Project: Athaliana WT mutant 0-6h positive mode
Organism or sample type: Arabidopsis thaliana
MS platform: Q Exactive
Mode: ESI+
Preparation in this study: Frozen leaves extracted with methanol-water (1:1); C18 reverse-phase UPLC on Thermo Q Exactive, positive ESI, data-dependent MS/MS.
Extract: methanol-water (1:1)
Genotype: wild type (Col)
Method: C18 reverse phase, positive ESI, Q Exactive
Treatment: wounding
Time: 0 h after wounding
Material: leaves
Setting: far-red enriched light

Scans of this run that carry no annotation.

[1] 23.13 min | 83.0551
Abundant (over 33%) | 56.0501
Low abundance (up to 8%) | 57.0453 67.0297 74.0662

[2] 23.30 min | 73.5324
Abundant (over 33%) | 56.0501
Less abundant (8 to 33%) | 57.0342 71.0297
Low abundance (up to 8%) | 51.1555 55.5250 58.0613 58.7613 60.0062 60.2394 60.6422

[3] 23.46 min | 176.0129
Abundant (over 33%) | 78.9976 97.0080 106.9922 125.0027
Less abundant (8 to 33%) | 158.0028 176.0132
Low abundance (up to 8%) | 60.9871 120.0238 148.0184 166.0289

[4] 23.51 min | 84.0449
Abundant (over 33%) | 84.0449
Less abundant (8 to 33%) | 56.0501
Low abundance (up to 8%) | 64.0329 67.0297

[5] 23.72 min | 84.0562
Abundant (over 33%) | 84.0561
Less abundant (8 to 33%) | 56.0501
Low abundance (up to 8%) | 50.0622 67.0297

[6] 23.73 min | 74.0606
Abundant (over 33%) | 74.0606
Less abundant (8 to 33%) | 56.0501
Low abundance (up to 8%) | 57.0342 57.0706

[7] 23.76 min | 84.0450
Abundant (over 33%) | 84.0450
Less abundant (8 to 33%) | 56.0501
Low abundance (up to 8%) | 67.0296

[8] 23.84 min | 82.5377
Abundant (over 33%) | 71.0297
Less abundant (8 to 33%) | 62.0245
Low abundance (up to 8%) | 56.0502 80.0350

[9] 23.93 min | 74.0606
Abundant (over 33%) | 56.0501 74.0606
Low abundance (up to 8%) | 57.0342 57.0705

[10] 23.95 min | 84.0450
Abundant (over 33%) | 84.0450
Less abundant (8 to 33%) | 56.0502

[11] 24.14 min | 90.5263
Abundant (over 33%) | 56.9654
Less abundant (8 to 33%) | 79.0184
Low abundance (up to 8%) | 70.0132

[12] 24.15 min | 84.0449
Abundant (over 33%) | 84.0449
Less abundant (8 to 33%) | 56.0501

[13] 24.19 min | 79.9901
Abundant (over 33%) | 53.0393 59.6261 60.9617 63.0002 66.3174 74.6832 75.0270

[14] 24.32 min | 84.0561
Abundant (over 33%) | 84.0561
Less abundant (8 to 33%) | 56.0501
Low abundance (up to 8%) | 67.0296

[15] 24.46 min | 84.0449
Abundant (over 33%) | 84.0449
Less abundant (8 to 33%) | 56.0501
Low abundance (up to 8%) | 67.0297

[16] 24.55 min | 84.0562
Abundant (over 33%) | 84.0561
Less abundant (8 to 33%) | 56.0501
Low abundance (up to 8%) | 67.0296

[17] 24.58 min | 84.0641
Abundant (over 33%) | 56.0501
Low abundance (up to 8%) | 67.0297

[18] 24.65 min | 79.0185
Abundant (over 33%) | 56.9655
Less abundant (8 to 33%) | 58.5053 67.5105
Low abundance (up to 8%) | 63.9984 76.5157 79.0218

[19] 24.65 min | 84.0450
Abundant (over 33%) | 84.0449
Less abundant (8 to 33%) | 56.0501
Low abundance (up to 8%) | 67.0297

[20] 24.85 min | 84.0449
Abundant (over 33%) | 84.0449
Less abundant (8 to 33%) | 56.0501
Low abundance (up to 8%) | 67.0296

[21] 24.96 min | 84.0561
Abundant (over 33%) | 84.0561
Less abundant (8 to 33%) | 56.0501
Low abundance (up to 8%) | 67.0297
